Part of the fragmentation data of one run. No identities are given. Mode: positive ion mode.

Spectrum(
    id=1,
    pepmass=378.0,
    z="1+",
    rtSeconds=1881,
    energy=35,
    peakList=[(308.0, 50), (309.2, 239), (310.0, 999), (311.0, 142)]
)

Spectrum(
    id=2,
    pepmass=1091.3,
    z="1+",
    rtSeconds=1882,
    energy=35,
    peakList=[(609.2, 388), (610.0, 591), (610.9, 308), (612.0, 245), (743.5, 251), (805.4, 233), (929.2, 999), (1031.7, 308), (1032.7, 398), (1064.1, 453)]
)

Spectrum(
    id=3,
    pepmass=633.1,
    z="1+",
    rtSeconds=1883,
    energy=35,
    peakList=[(487.1, 999), (488.1, 239), (558.2, 64), (601.2, 78)]
)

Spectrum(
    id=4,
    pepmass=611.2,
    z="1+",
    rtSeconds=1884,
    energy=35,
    peakList=[(303.1, 251), (449.0, 999), (450.0, 91), (465.1, 42)]
)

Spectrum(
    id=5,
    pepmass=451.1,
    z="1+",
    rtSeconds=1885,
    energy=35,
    peakList=[(271.0, 170), (289.0, 999), (303.1, 232), (304.1, 425), (305.0, 335), (306.0, 80), (331.2, 96), (376.4, 115), (377.2, 46), (433.1, 130)]
)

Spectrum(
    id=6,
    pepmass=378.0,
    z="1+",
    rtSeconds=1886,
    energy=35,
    peakList=[(309.1, 201), (309.9, 999), (311.0, 149)]
)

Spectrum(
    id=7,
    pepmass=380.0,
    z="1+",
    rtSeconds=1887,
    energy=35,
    peakList=[(309.9, 140), (311.0, 412), (312.0, 999), (313.0, 100)]
)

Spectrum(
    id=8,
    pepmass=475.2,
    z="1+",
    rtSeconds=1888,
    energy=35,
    peakList=[(173.2, 74), (191.2, 263), (209.1, 999), (227.1, 228), (311.0, 56), (312.1, 85), (439.0, 55), (456.2, 59), (457.0, 201), (459.2, 44)]
)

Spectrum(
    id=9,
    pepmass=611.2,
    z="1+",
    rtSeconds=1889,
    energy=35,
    peakList=[(303.1, 223), (397.3, 58), (448.9, 999), (450.1, 82)]
)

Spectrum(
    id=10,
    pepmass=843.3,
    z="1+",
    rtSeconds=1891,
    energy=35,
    peakList=[(287.1, 917), (288.0, 40), (433.0, 999), (434.0, 64), (479.8, 71), (594.1, 43), (594.9, 54)]
)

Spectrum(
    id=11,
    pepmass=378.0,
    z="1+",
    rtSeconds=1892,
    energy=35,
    peakList=[(308.1, 60), (309.2, 201), (310.0, 999), (311.0, 130)]
)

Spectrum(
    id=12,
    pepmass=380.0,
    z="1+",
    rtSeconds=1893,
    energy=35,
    peakList=[(309.9, 128), (311.0, 412), (312.0, 999), (313.1, 107)]
)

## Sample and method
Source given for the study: Lotus japonicus
Instrument: LTQ-FT (Thermo Fisher Scientific)
This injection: tissue: flower; ecotype: B-129; organism: Lotus japonicus
Project: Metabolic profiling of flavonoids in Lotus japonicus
